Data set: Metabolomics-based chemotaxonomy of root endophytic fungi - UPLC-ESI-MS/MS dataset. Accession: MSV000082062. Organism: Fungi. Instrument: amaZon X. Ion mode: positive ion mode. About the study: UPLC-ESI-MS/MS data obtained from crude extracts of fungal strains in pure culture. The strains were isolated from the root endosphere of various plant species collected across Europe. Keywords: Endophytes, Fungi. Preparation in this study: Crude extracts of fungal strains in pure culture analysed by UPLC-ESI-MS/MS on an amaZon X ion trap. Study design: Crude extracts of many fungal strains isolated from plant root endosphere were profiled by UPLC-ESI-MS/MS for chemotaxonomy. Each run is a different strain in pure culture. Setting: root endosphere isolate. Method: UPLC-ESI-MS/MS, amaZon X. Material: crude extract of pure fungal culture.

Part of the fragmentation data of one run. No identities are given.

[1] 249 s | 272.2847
255.010 [3188]
254.020 [1043]
252.971 [605]
230.057 [3540]
228.005 [757]
227.041 [4875]
214.046 [1944]
213.035 [2685]
200.034 [1636]
199.025 [9999]
198.167 [587]
175.009 [1861]
150.029 [1135]
132.090 [641]

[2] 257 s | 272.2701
255.967 [1321]
255.037 [9999]
254.167 [1380]
253.174 [932]
243.049 [930]
230.043 [2279]
229.059 [1039]
227.038 [1573]
214.021 [843]
213.014 [1315]
200.043 [1166]
199.044 [5444]
185.127 [690]
144.021 [1022]

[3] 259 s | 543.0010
526.000 [3344]
525.053 [7524]
524.057 [6308]
523.126 [9999]
507.079 [2536]
506.126 [1889]
505.108 [4243]
497.057 [1611]
496.039 [3449]
479.061 [1577]
453.150 [1280]
400.078 [1284]
382.046 [1423]
262.028 [1276]

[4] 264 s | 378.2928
351.110 [330]
350.068 [1476]
336.107 [346]
335.072 [2408]
334.101 [9999]
304.055 [251]
290.103 [350]
278.047 [629]
248.044 [407]
234.942 [420]
218.015 [747]
216.015 [256]
207.981 [423]
171.989 [1039]

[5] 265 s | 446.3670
438.447 [2254]
429.205 [5898]
428.132 [3347]
427.312 [2663]
427.142 [5483]
419.052 [2573]
418.017 [5468]
399.960 [5712]
390.020 [9999]
372.050 [2976]
364.974 [3779]
334.975 [2438]
235.023 [2617]
216.047 [3838]

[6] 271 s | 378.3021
360.012 [6962]
359.101 [5468]
351.128 [4846]
350.017 [9999]
342.971 [3305]
341.076 [2793]
335.052 [4145]
334.121 [8119]
333.067 [2883]
323.038 [2417]
322.127 [5400]
317.025 [2629]
257.061 [6591]
172.027 [2403]

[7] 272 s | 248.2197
231.082 [1147]
230.070 [3908]
206.044 [442]
191.990 [2519]
167.032 [454]
166.060 [9999]

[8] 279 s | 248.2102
231.134 [3252]
230.155 [2563]
229.924 [2746]
229.070 [8671]
221.044 [2134]
220.136 [2101]
212.094 [2300]
211.143 [1994]
204.027 [2010]
192.046 [6567]
188.965 [2959]
173.083 [1943]
167.010 [2181]
165.999 [9999]

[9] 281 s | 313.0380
295.105 [898]
294.084 [1974]
293.052 [9999]
285.127 [765]
276.049 [749]
275.053 [4782]
268.024 [347]
257.048 [540]
188.043 [774]
177.065 [1466]
176.062 [361]
151.050 [525]
145.070 [1479]
143.077 [341]

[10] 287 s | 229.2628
211.178 [3967]
210.114 [9999]
209.007 [3134]
201.022 [1662]
192.803 [3808]
187.050 [3618]
183.058 [2171]
181.143 [3938]
171.061 [3818]
170.053 [1970]
165.209 [5087]
133.896 [2773]
130.145 [2507]
113.147 [2016]

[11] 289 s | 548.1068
532.048 [6025]
531.099 [9999]
530.051 [5463]
529.109 [4646]
516.195 [1843]
511.196 [2102]
503.229 [3606]
502.984 [3064]
499.798 [2536]
487.026 [1861]
462.023 [1872]
451.962 [3232]
433.973 [3432]
236.923 [2217]

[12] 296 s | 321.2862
304.095 [495]
303.036 [3230]
290.031 [1846]
289.009 [9999]
285.056 [463]
272.011 [2031]
271.014 [7441]
259.011 [600]
243.027 [1153]
216.053 [441]
207.030 [1544]
191.038 [418]
151.078 [1876]
113.135 [685]

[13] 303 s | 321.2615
304.078 [598]
303.033 [3208]
289.989 [1374]
289.012 [9999]
285.066 [368]
272.026 [1404]
271.025 [8100]
259.088 [334]
257.143 [351]
243.000 [622]
215.065 [461]
207.047 [1586]
151.048 [1597]
113.069 [380]

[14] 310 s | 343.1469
326.200 [3427]
325.144 [9999]
324.286 [2403]
324.102 [6152]
323.904 [3376]
323.104 [3718]
307.126 [3842]
299.090 [3361]
297.202 [2312]
283.108 [2544]
279.005 [2054]
274.175 [2486]
244.990 [2159]
234.145 [2295]

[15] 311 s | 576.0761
559.092 [5712]
558.081 [5410]
557.080 [4624]
533.624 [1565]
532.137 [4797]
531.143 [3894]
517.714 [1692]
504.211 [3982]
503.237 [9999]
500.286 [2414]
415.259 [1725]
255.144 [1636]
205.060 [3144]
177.026 [2221]

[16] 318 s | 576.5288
559.986 [3098]
559.198 [1902]
558.979 [4270]
558.081 [9999]
557.188 [3855]
543.123 [1451]
540.158 [1659]
539.211 [2556]
531.188 [2380]
529.071 [2025]
418.079 [1985]
374.088 [2046]
303.100 [1608]
205.065 [1677]

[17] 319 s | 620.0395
603.046 [9999]
602.068 [6845]
601.098 [9945]
600.165 [3230]
584.984 [3569]
584.118 [3891]
583.002 [3496]
577.021 [2212]
575.171 [3899]
573.083 [2262]
561.101 [2108]
547.191 [3332]
474.020 [2500]
309.122 [2275]

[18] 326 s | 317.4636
300.162 [1719]
299.178 [9999]
282.207 [679]
281.164 [3662]
271.170 [712]
263.132 [3415]
253.231 [630]
237.156 [637]
227.119 [2505]
211.096 [1152]
209.106 [6215]
207.098 [689]
197.124 [625]
171.108 [1528]

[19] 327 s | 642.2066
626.077 [1503]
625.057 [3933]
624.171 [2420]
624.006 [9999]
623.067 [6171]
606.994 [4907]
606.010 [3156]
605.037 [1681]
578.989 [1672]
577.974 [1920]
571.995 [1318]
571.036 [4062]
531.974 [2263]
503.994 [2048]

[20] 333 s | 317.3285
299.165 [9999]
298.148 [3044]
285.044 [868]
281.164 [2656]
263.099 [1819]
257.083 [816]
229.122 [1071]
227.089 [1719]
225.143 [1079]
216.985 [843]
209.109 [1575]
207.107 [1082]
171.081 [1826]
147.094 [1503]

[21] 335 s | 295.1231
277.056 [7533]
276.260 [2481]
276.057 [3337]
275.169 [9999]
274.022 [2009]
267.113 [2468]
262.080 [1752]
259.015 [7045]
257.132 [3193]
249.068 [2165]
247.105 [1816]
178.060 [2068]
160.008 [4099]
151.015 [2568]

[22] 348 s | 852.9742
820.033 [729]
708.366 [3964]
707.403 [9999]
706.442 [7910]
400.385 [488]
399.308 [1779]
398.301 [2574]

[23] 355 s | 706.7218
690.053 [944]
689.111 [1648]
688.171 [1995]
687.098 [1451]
562.336 [1293]
561.387 [2740]
560.336 [4022]
399.364 [1736]
398.363 [2243]
383.155 [2173]
357.100 [1725]
355.159 [1575]
346.191 [2337]
345.150 [9999]

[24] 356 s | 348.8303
331.095 [3940]
330.160 [1787]
329.160 [9999]
319.033 [787]
311.162 [4707]
301.250 [810]
293.140 [1791]
287.198 [1010]
283.144 [1473]
265.175 [622]
257.153 [776]
239.087 [673]
227.094 [704]
211.150 [665]

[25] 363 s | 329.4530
312.169 [2878]
311.130 [9999]
310.119 [718]
294.154 [1003]
293.166 [3650]
283.151 [2474]
265.097 [1335]
255.111 [882]
251.190 [702]
243.206 [579]
227.153 [705]
225.152 [831]
213.105 [583]
199.152 [629]

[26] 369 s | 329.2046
312.083 [931]
311.153 [9999]
310.167 [4672]
309.262 [2424]
293.139 [1938]
283.142 [3650]
276.108 [779]
269.091 [770]
268.193 [792]
265.139 [1625]
255.148 [1205]
225.166 [1044]
211.084 [975]
199.093 [846]

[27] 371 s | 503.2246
487.049 [1643]
486.084 [2446]
485.018 [9999]
484.090 [812]
482.350 [365]
481.556 [375]
468.062 [542]
466.999 [1055]
466.210 [363]
462.040 [470]
459.162 [372]
458.083 [350]
424.221 [472]
397.981 [305]

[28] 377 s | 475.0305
458.183 [3852]
457.197 [9999]
456.175 [2159]
455.197 [5273]
439.223 [2486]
437.240 [1874]
421.229 [923]
419.200 [856]
416.085 [689]
343.135 [974]
323.147 [724]
313.225 [680]
283.093 [660]
265.079 [875]

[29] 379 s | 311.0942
293.190 [7856]
291.104 [8769]
265.146 [9999]
263.138 [7094]
255.037 [2890]
253.118 [3589]
251.151 [3476]
249.014 [2954]
237.106 [4677]
225.137 [2436]
223.069 [2210]
209.097 [3169]
195.112 [2531]
157.041 [2348]

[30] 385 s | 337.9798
321.057 [1116]
320.117 [1968]
319.070 [9999]
311.116 [1485]
291.189 [1389]
290.298 [1539]
289.087 [2878]
288.140 [2221]
277.033 [1439]
271.073 [1146]
270.000 [7568]
226.100 [1010]
222.034 [5507]
207.059 [2690]
